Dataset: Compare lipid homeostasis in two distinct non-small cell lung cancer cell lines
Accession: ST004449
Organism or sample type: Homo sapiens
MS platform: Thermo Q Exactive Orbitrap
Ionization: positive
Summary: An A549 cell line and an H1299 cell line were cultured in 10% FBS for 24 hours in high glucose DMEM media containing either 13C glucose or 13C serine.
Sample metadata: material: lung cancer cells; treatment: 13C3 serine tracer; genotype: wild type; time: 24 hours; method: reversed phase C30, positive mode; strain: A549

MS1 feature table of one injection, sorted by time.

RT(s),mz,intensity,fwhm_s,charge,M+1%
1641,405.2268,2.3e5,133,-,-
1642,613.5671,2.3e5,16,-,-
1642,606.9702,2.3e5,8,-,-
1642,1003.9479,2.2e5,12,-,-
1642,950.9138,2.2e5,16,-,-
1642,483.2716,1.9e5,15,-,-
1642,694.4967,1.8e5,11,-,-
1643,1084.9606,7.7e5,9,1,76
1643,938.9025,4.4e5,9,1,33
1643,815.7795,3.0e5,5,-,-
1643,437.3454,2.8e5,5,-,-
1643,672.4900,2.3e5,5,-,-
1643,327.0779,2.0e5,147,-,-
1643,615.4876,2.0e5,55,-,-
1643,1020.7774,1.9e5,6,-,-
1643,1247.1662,1.8e5,18,-,-
1643,526.3168,3.5e5,40,-,-
1643,941.8555,3.0e5,48,-,-
1643,643.5784,1.9e5,21,-,-
1644,741.5784,2.2e5,28,-,-
1644,693.5303,2.1e5,11,-,-
1645,664.5110,2.6e5,6,-,-
1645,1087.9644,2.0e5,9,-,-
1646,370.3534,3.5e5,8,-,-
1646,690.6419,2.2e5,6,-,-
1647,698.6474,9.0e5,83,-,-
1647,694.6902,8.8e5,76,1,22
1647,282.2788,8.6e5,623,-,-
1647,754.7396,8.3e5,3,1,49
1647,788.6093,7.9e5,5,-,-
1647,362.2251,7.9e5,379,1,20
1647,279.0932,7.3e5,9,-,-
1647,716.6929,6.5e5,6,-,-
1647,740.7017,6.4e5,7,-,-
1647,814.7764,5.8e5,6,-,-
1647,999.8713,5.4e5,8,-,-
1647,442.3373,5.2e5,9,-,-
1647,575.3199,5.0e5,20,-,-
1647,463.3894,4.8e5,12,-,-
1647,587.5513,4.6e5,19,-,-
1647,404.2354,4.5e5,13,-,-
1647,795.7082,4.2e5,5,-,-
1647,679.5756,4.1e5,14,-,-
1647,949.9183,4.1e5,14,-,-
1647,240.2513,4.0e5,37,-,-
1647,422.2536,3.8e5,38,-,-
1647,830.7709,3.7e5,31,-,-
1647,781.6923,3.7e5,14,-,-
1647,799.7403,3.6e5,6,-,-
1647,710.5176,3.6e5,6,-,-
1647,977.9306,3.6e5,8,-,-
1647,1044.9549,3.5e5,7,-,-
1647,1057.9672,3.4e5,21,-,-
1647,777.7201,3.3e5,35,-,-
1647,479.3196,3.3e5,13,-,-
1647,724.7299,3.3e5,19,-,-
1647,757.6982,3.3e5,28,-,-
1647,1008.9640,3.3e5,9,-,-
1647,815.7357,3.2e5,16,-,-
1647,776.6846,3.1e5,14,-,-
1647,722.5271,3.1e5,8,-,-
1647,417.3765,3.0e5,14,-,-
1647,763.7035,3.0e5,25,-,-
1647,952.8882,3.0e5,32,-,-
1647,921.7005,2.9e5,25,-,-
1647,791.7346,2.8e5,14,-,-
1647,555.2515,2.8e5,22,-,-
1647,444.2806,2.7e5,9,-,-
1647,492.3321,2.7e5,13,-,-
1647,694.7187,2.7e5,12,-,-
1647,773.6919,2.7e5,14,-,-
1647,565.5378,2.7e5,12,-,-
1647,772.6927,2.6e5,22,-,-
1647,467.2622,2.6e5,23,-,-
1647,1246.1629,2.5e5,16,-,-
1647,1026.9547,2.4e5,13,-,-
1647,674.5915,2.4e5,71,-,-
1647,548.9283,2.4e5,6,-,-
1647,367.2688,2.3e5,24,-,-
1647,315.2527,2.2e5,39,-,-
1647,716.6011,2.1e5,13,-,-
1647,1252.1436,2.1e5,24,-,-
1647,424.2118,2.0e5,47,-,-
1647,421.2987,2.0e5,14,-,-
1647,593.5690,1.9e5,26,-,-
1647,798.6903,1.9e5,11,-,-
1647,770.7169,1.8e5,8,-,-
1647,789.7265,1.8e5,5,-,-
1647,1007.8640,1.8e5,9,-,-
1647,860.6874,1.8e5,17,-,-
1648,635.9904,2.0e5,8,-,-
1648,736.5422,1.9e5,8,-,-
1649,539.3122,2.3e5,54,-,-
1649,481.4731,1.8e5,15,-,-
1649,711.6871,1.9e5,14,-,-
1650,440.3573,1.9e5,14,-,-
1650,465.4050,1.8e5,7,-,-
1651,283.2823,2.1e5,25,-,-
1651,232.0966,1.8e5,39,-,-
1652,919.8808,2.4e5,29,-,-
1655,609.5930,3.0e5,21,-,-
1655,443.1828,2.0e5,25,-,-
1655,697.5886,2.2e5,20,-,-
1655,433.3430,1.8e5,21,-,-
1656,976.9271,4.7e5,9,1,57
1656,987.8883,4.5e5,19,-,-
1656,635.4888,2.8e5,8,-,-
1656,786.7077,2.6e5,11,-,-
1656,797.7231,2.0e5,21,-,-
1656,1269.1427,2.0e5,9,-,-
1656,498.2844,1.9e5,7,-,-
1656,284.2659,1.8e5,8,-,-
1657,802.7022,2.1e5,14,-,-
1659,548.4263,3.5e5,14,2,59
1659,606.9700,2.1e5,14,-,-
1660,461.1934,2.7e5,29,-,-
1660,327.0779,2.1e5,11,-,-
1660,279.1588,2.7e5,20,-,-
1660,789.6126,2.5e5,53,-,-
1665,386.3417,6.6e5,10,-,-
1665,1015.9201,5.6e5,8,-,-
1665,950.9124,5.5e5,7,-,-
1665,367.3762,4.6e5,13,-,-
1665,781.6911,3.9e5,7,-,-
1665,872.7628,3.8e5,9,1,83
1665,815.7793,3.7e5,6,-,-
1665,859.6843,3.5e5,20,-,-
1665,1026.9563,3.4e5,6,-,-
1665,996.9122,3.3e5,31,-,-
1665,679.6700,2.8e5,42,-,-
1665,773.7312,2.8e5,52,-,-
1665,452.2431,2.6e5,30,-,-
1665,791.7350,2.5e5,8,-,-
1665,799.7385,2.4e5,16,-,-
1665,817.7218,2.4e5,8,-,-
1665,694.4965,2.3e5,12,-,-
1665,812.7058,2.2e5,7,-,-
1665,815.7347,2.2e5,13,-,-
1665,421.2984,2.2e5,14,-,-
1665,1040.9666,2.2e5,9,-,-
1665,732.5466,2.1e5,79,-,-
1665,773.6920,2.1e5,19,-,-
1665,673.5294,1.9e5,24,-,-
1665,919.8809,2.2e5,6,-,-
1667,519.9074,1.9e5,14,-,-
1667,326.2621,1.9e5,9,-,-
1667,786.7433,1.8e5,4,-,-
1668,715.6331,2.0e5,13,-,-
1668,387.3449,1.9e5,15,-,-
1669,788.7229,3.1e5,91,-,-
1669,847.6544,2.4e5,100,-,-
1670,724.7290,2.4e5,8,-,-
1670,408.3107,1.8e5,14,-,-
1670,254.0811,1.8e5,9,-,-
1671,1057.9676,2.5e5,48,-,-
1671,813.7163,2.2e5,20,-,-
1671,367.2686,2.1e5,13,-,-
1671,697.5879,2.1e5,18,-,-
1671,565.5372,2.0e5,25,-,-
1672,556.4418,4.8e5,4,-,-
1672,411.0466,3.7e5,5,-,-
1672,723.7088,3.3e5,16,-,-
1672,777.7197,2.6e5,33,-,-
1672,962.7358,2.4e5,33,-,-
1673,696.6481,2.8e5,22,-,-
1673,831.7737,2.2e5,6,-,-
1673,297.0822,1.8e5,14,-,-
1674,846.7458,5.6e5,9,1,69
1674,241.2272,1.9e5,7,-,-
1674,1045.9913,1.9e5,6,-,-
1675,1017.9621,7.6e5,9,-,-
1675,722.5269,2.4e5,14,-,-
1676,645.6287,6.4e5,22,-,-
1676,776.6842,2.0e5,8,-,-
1676,433.3430,1.9e5,15,-,-
1677,724.7299,3.1e5,6,-,-
1677,755.7420,1.8e5,6,-,-
1678,1018.9712,8.4e5,9,1,61
1678,690.6412,2.6e5,34,-,-
1678,813.7176,2.4e5,3,-,-
1678,443.1829,1.9e5,15,-,-
1680,791.7342,1.9e5,10,-,-
1681,433.3305,3.0e5,20,-,-
1681,399.1778,2.2e5,26,-,-
1681,736.5429,2.0e5,9,-,-
1682,606.9701,2.4e5,20,-,-
1682,1269.1409,2.1e5,8,-,-
1683,312.2531,1.8e5,24,-,-
1684,404.2444,2.0e5,9,-,-
1684,424.2119,2.0e5,14,-,-
1684,593.5693,1.9e5,14,-,-
1685,1112.9915,2.2e5,9,1,100
1686,993.9609,4.5e5,8,1,35
1686,548.9281,2.6e5,6,-,-
1686,763.7039,2.1e5,42,-,-
1686,695.6941,1.9e5,17,-,-
1686,338.1748,1.9e5,24,-,-
1686,439.2117,1.8e5,11,-,-
1686,542.3383,1.8e5,3,-,-
1687,645.6287,7.8e5,6,-,-
1687,565.0833,6.9e5,49,-,-
1687,420.3469,4.1e5,20,-,-
1687,937.6943,3.2e5,14,-,-
1687,741.5781,2.3e5,29,-,-
1687,452.2429,2.2e5,45,-,-
1688,1312.1920,2.9e5,67,-,-
1688,473.1586,2.2e5,18,-,-
1689,921.7003,4.4e5,31,-,-
1689,998.9225,3.3e5,27,-,-
1689,643.6042,3.2e5,58,-,-
1689,554.3477,2.9e5,5,-,-
1689,776.6856,2.9e5,5,-,-
1689,577.9494,2.4e5,15,-,-
1689,789.6128,2.4e5,21,-,-
1689,851.6211,2.4e5,37,-,-
1689,831.7738,2.3e5,18,-,-
1689,539.3124,2.3e5,27,-,-
1689,615.4878,2.0e5,14,-,-
1689,481.4434,1.9e5,26,-,-
1689,757.6972,1.8e5,19,-,-
1689,396.4197,1.8e5,16,-,-
1690,434.2748,3.3e5,19,-,-
1690,635.4896,2.2e5,19,-,-
1690,259.1901,2.0e5,47,-,-
1691,387.3453,1.9e5,9,-,-
1692,418.2586,2.2e5,15,-,-
1692,444.2803,1.9e5,20,-,-
1693,609.5930,2.2e5,9,-,-
1694,694.4964,2.7e5,31,-,-
1694,1246.1624,2.2e5,15,-,-
1694,890.8908,6.8e5,8,1,64
1694,339.3449,6.4e5,37,-,-
1694,710.6851,6.4e5,34,-,-
1694,672.6123,5.1e5,25,-,-
1694,695.6440,4.1e5,15,-,-
1694,919.8807,2.4e5,14,-,-
1694,786.7440,2.4e5,53,-,-
1694,772.6926,2.3e5,25,-,-
1694,614.4475,2.1e5,6,-,-
1694,408.3107,1.9e5,8,-,-
1694,286.2164,1.8e5,13,-,-
1695,436.3419,7.7e5,80,-,-
1695,241.2272,2.1e5,12,-,-
1695,443.1828,1.8e5,16,-,-
1695,743.7206,1.8e5,8,-,-
1696,720.5113,2.7e5,23,-,-
1696,651.6405,2.5e5,62,-,-
1696,1021.8315,2.1e5,14,-,-
1697,770.7153,1.9e5,8,-,-
1698,1014.9479,3.7e5,9,-,-
1698,1026.9551,2.6e5,42,-,-
1698,441.2975,2.3e5,89,-,-
1699,817.7221,2.1e5,23,-,-
1701,786.7085,2.4e5,29,-,-
1701,479.3921,2.0e5,30,-,-
1702,716.6918,2.0e5,7,-,-
1703,710.5173,2.1e5,9,-,-
1703,789.7267,2.1e5,23,-,-
1704,297.0824,2.2e5,15,-,-
1704,690.6416,2.0e5,17,-,-
1705,1004.9590,3.0e5,9,-,-
1705,542.3382,1.9e5,10,-,-
1705,1027.9609,1.8e5,11,-,-
1705,711.6400,4.1e5,9,-,-
1705,815.7790,2.2e5,34,-,-
1706,996.9149,3.1e5,14,-,-
1706,781.6927,2.1e5,8,-,-
1706,773.7319,1.8e5,21,-,-
1706,629.5608,1.8e5,6,-,-
1707,941.8556,2.8e5,53,-,-
1707,1014.9503,2.5e5,16,-,-
1708,551.2407,2.1e5,65,-,-
1709,390.0678,3.1e5,7,-,-
1709,1000.8735,2.6e5,34,-,-
1709,770.7154,2.3e5,16,-,-
1709,275.1639,2.1e5,43,-,-
1710,801.7273,2.0e5,15,-,-
1710,401.3241,2.9e5,43,-,-
1710,773.6923,2.4e5,12,-,-
1710,776.6848,2.2e5,23,-,-
1711,680.4808,5.1e5,5,-,-
1711,1311.1887,3.4e5,5,-,-
1711,720.5113,2.5e5,14,-,-
1711,519.9076,2.3e5,8,-,-
1711,664.5103,2.1e5,13,-,-
1711,978.9421,1.9e5,7,-,-
1712,695.6440,3.8e5,10,-,-
1712,386.1958,3.2e5,10,-,-
1712,1246.1628,2.5e5,10,-,-
1712,695.6944,1.9e5,18,-,-
1713,732.5465,2.0e5,20,-,-
1714,402.3366,4.6e5,8,-,-
1714,788.7230,2.4e5,21,-,-
1714,789.6118,2.0e5,8,-,-
1714,919.8812,2.0e5,9,-,-
1715,905.6983,2.5e5,18,-,-
1716,922.7032,3.0e5,26,-,-
1716,674.5056,2.5e5,24,-,-
1716,483.2715,2.1e5,20,-,-
1718,763.7033,1.9e5,12,-,-
1718,757.6963,1.8e5,18,-,-
1719,777.7194,2.9e5,9,-,-
1719,813.7148,2.6e5,23,-,-
1719,461.1933,2.5e5,83,-,-
1719,635.9906,2.4e5,9,-,-
1719,781.6926,2.4e5,8,-,-
1719,260.1571,2.3e5,8,-,-
1719,490.3844,2.2e5,20,-,-
1719,719.6739,1.8e5,11,-,-
1719,399.1779,1.8e5,20,-,-
1720,919.8805,3.2e5,5,-,-
1720,609.5932,2.3e5,30,-,-
1720,241.2272,2.2e5,26,-,-
1720,1044.9923,1.8e5,6,-,-
1720,444.2802,1.8e5,23,-,-
1721,716.6918,3.1e5,18,-,-
1721,723.7078,2.3e5,9,-,-
1722,679.6704,2.6e5,25,-,-
1722,554.3484,2.3e5,15,-,-
1722,741.5773,2.2e5,20,-,-
1723,466.3793,2.0e5,9,-,-
1724,1047.0028,3.0e5,7,-,-
1724,404.2444,2.4e5,19,-,-
1724,697.5875,2.2e5,28,-,-
1724,565.5370,2.0e5,16,-,-
1724,673.5295,1.9e5,9,-,-
1725,577.9488,2.5e5,8,-,-
1725,1252.1420,2.0e5,17,-,-
1725,440.3577,1.9e5,41,-,-
1726,1008.9651,2.1e5,7,-,-
1727,1048.0056,1.8e5,9,-,-
1728,874.7771,4.3e5,10,1,54
1728,724.7292,2.2e5,16,-,-
1728,399.1779,2.9e5,3,-,-
1728,722.5271,2.7e5,57,-,-
1729,606.4677,3.2e5,7,-,-
1729,233.1106,2.2e5,14,-,-
1729,421.2987,1.9e5,19,-,-
1729,815.7788,1.8e5,18,-,-
1730,743.7198,2.1e5,14,-,-
1731,457.2414,2.0e5,46,-,-
1731,481.4727,1.8e5,7,-,-
1732,525.4695,2.2e5,12,-,-
1733,1026.9543,2.0e5,10,-,-
1734,646.6337,4.3e5,10,-,-
1734,1021.9922,3.7e5,7,-,-
1734,763.7041,3.0e5,54,-,-
1734,813.7163,2.7e5,18,-,-
1734,815.7360,1.9e5,10,-,-
1735,998.9239,2.8e5,7,-,-
1735,789.6123,2.6e5,27,-,-
1736,847.6541,2.3e5,22,-,-
1736,786.7087,2.2e5,16,1,68
1736,694.4966,2.1e5,15,-,-
1736,791.7347,2.1e5,7,-,-
1736,802.7026,2.0e5,14,-,-
1736,664.5097,1.8e5,9,-,-
1737,565.5375,2.3e5,19,-,-
1737,799.7381,2.3e5,7,-,-
1737,696.6481,2.2e5,8,-,-
1737,690.6410,2.0e5,10,-,-
1737,716.6385,2.0e5,6,-,-
1737,651.6670,1.9e5,12,-,-
1738,730.5701,4.2e5,8,-,-
1738,283.1750,1.9e5,5,-,-
1738,519.9070,1.8e5,11,-,-
1739,659.6275,3.9e5,74,-,-
1739,1014.9464,2.7e5,8,-,-
1739,1057.9677,2.5e5,25,-,-
1739,433.3301,1.9e5,10,-,-
1740,755.7417,2.4e5,11,-,-
1742,577.9493,2.0e5,14,-,-
1742,269.2109,1.8e5,27,-,-
1743,776.6846,2.1e5,20,-,-
1745,548.4264,2.9e5,25,-,-
1745,421.2985,2.3e5,28,-,-
1745,424.2116,2.1e5,42,-,-
1745,635.4888,1.9e5,9,-,-
1745,338.1744,1.8e5,6,-,-
1745,651.6667,2.3e5,20,-,-
1745,815.7339,1.8e5,9,-,-
1746,284.2663,1.8e5,6,-,-
1746,422.3259,1.8e5,12,-,-
1747,938.6976,2.5e5,5,-,-
1747,439.2117,2.0e5,23,-,-
1747,387.3448,1.9e5,73,-,-
1748,781.6924,2.6e5,24,-,-
1750,402.3568,2.6e5,37,-,-
1750,269.1380,2.1e5,10,-,-
1750,735.6705,2.0e5,15,-,-
1750,815.7794,1.8e5,16,-,-
1751,998.9218,2.4e5,21,-,-
1751,433.3429,2.2e5,24,-,-
1751,831.7741,1.9e5,8,-,-
1751,643.5783,1.8e5,8,-,-
1751,457.2411,1.8e5,17,-,-
1751,315.2526,1.8e5,48,-,-
1752,283.2824,2.1e5,13,-,-
1752,732.5462,1.8e5,30,-,-
1754,919.8803,2.5e5,9,-,-
